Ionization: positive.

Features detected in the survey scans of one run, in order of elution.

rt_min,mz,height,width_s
7.65,130.968,5.6e1,4
7.65,141.961,4.6e1,4
7.65,186.961,4.5e1,4
7.65,169.982,1.7e1,5
7.69,598.316,3.5e1,3
7.69,121.100,3.5e1,6
7.69,215.163,2.8e1,5
7.69,467.266,2.0e1,5
7.70,480.230,7.2e1,4
7.70,167.147,2.3e1,5
7.70,123.079,2.3e1,3
7.71,452.220,7.8e1,4
7.71,105.071,4.5e1,4
7.71,752.309,3.7e1,4
7.71,115.079,1.6e1,3
7.72,135.117,7.5e1,4
7.72,273.079,6.3e1,3
7.72,133.103,5.9e1,5
7.72,536.148,3.8e1,3
7.72,137.091,1.7e1,4
7.72,109.102,1.6e1,6
7.73,538.163,2.0e1,5
7.78,111.984,2.4e1,4
7.80,112.014,3.7e1,15
7.80,158.002,2.3e1,7
7.80,130.967,6.9e1,40
7.80,111.981,2.5e1,4
7.80,130.005,2.0e1,6
7.88,100.508,1.8e1,7
7.88,171.992,1.4e1,8
7.90,141.962,5.1e1,13
7.91,115.970,2.2e1,5
7.91,169.979,1.9e1,6
7.91,100.505,1.4e1,7
7.92,139.988,2.2e1,4
7.94,602.347,3.8e1,4
7.94,607.308,3.2e1,5
7.94,679.262,2.6e1,3
7.95,639.243,5.4e1,4
7.95,257.225,4.5e1,5
7.95,568.316,3.9e1,5
7.95,302.258,2.4e1,4
7.96,301.254,6.9e1,5
7.96,531.298,4.8e1,4
7.96,283.245,3.5e1,5
7.96,111.985,2.7e1,7
7.96,275.205,1.7e1,7
7.97,638.228,8.0e1,4
7.97,112.017,3.4e1,10
7.97,513.287,1.9e1,5
7.97,529.289,1.7e1,4
7.98,299.240,3.6e1,4
7.99,547.289,3.3e1,4
7.99,485.287,2.6e1,5
7.99,115.965,2.1e1,17
7.99,112.963,1.6e1,11
8.01,111.982,2.7e1,8
8.01,139.982,1.7e1,5
8.02,128.951,6.1e1,6
8.07,102.014,1.7e1,7
8.08,113.965,7.2e1,40
8.09,558.170,1.4e1,3
8.10,557.157,3.9e1,4
8.10,158.002,2.9e1,12
8.11,130.010,2.3e1,9
8.15,141.959,5.5e1,23
8.16,149.023,2.0e1,4
8.19,115.966,2.9e1,5
8.19,158.005,2.6e1,4
8.20,112.016,4.2e1,15
8.23,111.519,1.4e1,4
8.24,130.011,1.7e1,4
8.24,228.194,4.5e1,3
8.26,115.966,2.4e1,17
8.29,145.929,1.4e1,3
8.31,111.986,2.2e1,5
8.32,228.196,5.6e1,7
8.33,186.958,4.8e1,12
8.35,128.953,6.2e1,29
8.35,100.505,1.9e1,3
8.35,111.519,1.5e1,6
8.35,111.982,2.9e1,5
8.37,111.519,1.5e1,6
8.39,159.964,1.6e1,4
8.41,158.005,3.4e1,12
8.42,113.965,6.6e1,71
8.42,139.989,2.2e1,9
8.45,169.979,2.4e1,10
8.48,112.957,1.7e1,7
8.52,113.967,6.7e1,4
8.52,130.013,1.9e1,6
8.53,111.985,2.9e1,10
8.53,265.106,2.3e1,4
8.53,102.013,1.7e1,3
8.53,113.058,1.5e1,3
8.55,154.990,2.1e1,4
8.57,158.005,3.1e1,7
8.57,128.951,5.3e1,10
8.58,141.961,4.6e1,6
8.63,186.959,5.0e1,10
8.63,387.177,2.6e1,4
8.63,156.973,1.8e1,2
8.64,432.237,1.6e1,5
8.65,130.967,5.9e1,25
8.66,100.507,2.8e1,4
8.67,145.931,1.5e1,6
8.67,111.518,1.4e1,6
8.68,265.111,2.5e1,4
8.69,130.009,1.8e1,16
8.71,128.954,5.7e1,5
8.73,139.987,2.4e1,9
8.74,186.960,5.7e1,9
8.74,110.018,3.1e1,46
8.75,169.980,2.0e1,5
8.76,128.953,4.8e1,8
8.77,186.955,4.9e1,7
8.78,115.967,2.1e1,4
8.79,141.961,5.5e1,9
8.79,115.962,2.0e1,7
8.81,154.995,1.8e1,3
8.81,241.883,1.6e1,4
8.82,230.250,3.9e1,3
8.83,143.962,1.5e1,4
8.85,158.004,3.1e1,8
8.87,143.959,1.8e1,3
8.88,186.954,4.0e1,3
8.89,275.202,6.2e1,4
8.89,130.007,1.6e1,4
8.90,241.889,1.8e1,6
8.90,171.995,1.6e1,5
8.90,334.233,2.6e1,5
8.93,159.962,1.9e1,6
8.95,128.952,5.2e1,8
8.95,154.991,1.7e1,6
8.96,141.959,5.1e1,6
8.96,111.520,1.9e1,22
8.98,184.980,1.6e1,5
8.99,279.229,1.7e1,3
9.00,139.986,2.4e1,4
9.01,171.996,1.6e1,4
9.02,128.952,5.1e1,23
9.02,279.234,1.8e1,6
9.02,169.978,1.5e1,7
9.04,158.002,2.7e1,10
9.06,111.984,2.1e1,5
9.06,130.009,1.7e1,5
9.09,143.962,1.5e1,5
9.10,812.299,1.5e1,4
9.11,827.258,7.0e1,6
9.11,488.260,4.5e1,4
9.11,490.237,4.3e1,2
9.11,491.102,1.9e1,2
9.12,147.067,4.1e1,7
9.12,119.052,2.3e1,5
9.12,129.054,2.2e1,6
9.12,323.050,2.0e1,4
9.12,370.182,1.9e1,8
9.12,487.097,5.1e1,5
9.12,221.050,1.5e1,5
9.14,828.271,2.9e1,6
9.14,106.077,2.7e1,4
9.14,811.314,2.7e1,6
9.14,440.090,2.4e1,7
9.15,281.102,7.2e1,8
9.15,355.108,1.5e1,3
9.16,796.334,3.9e1,3
9.16,102.094,1.8e1,8
9.17,122.067,1.9e1,7
9.21,288.287,4.2e1,4
9.22,186.960,4.6e1,27
9.22,139.991,2.6e1,4
9.22,100.510,1.5e1,5
9.23,115.966,2.5e1,28
9.23,100.508,2.2e1,38
9.24,241.888,2.2e1,4
9.25,277.183,2.2e1,5
9.26,111.982,2.6e1,10
9.28,112.959,1.5e1,7
9.29,154.996,1.7e1,3
9.31,130.967,5.7e1,33
9.31,169.977,2.2e1,9
9.34,158.005,2.8e1,8
9.38,141.960,5.2e1,15
9.39,288.286,2.0e1,5
9.39,288.292,2.7e1,8
9.42,115.966,2.6e1,5
9.42,112.961,1.8e1,5
9.42,171.994,1.4e1,5
9.44,130.010,1.6e1,15
9.46,100.508,2.3e1,7
9.50,128.951,4.9e1,14
9.50,130.009,1.6e1,3
9.50,139.987,2.5e1,11
9.51,154.994,1.6e1,5
9.54,100.510,2.5e1,10
9.54,316.292,1.4e1,4
9.55,111.984,2.2e1,14
9.55,387.182,1.5e1,4
9.58,111.523,1.7e1,5
9.59,117.963,1.5e1,5
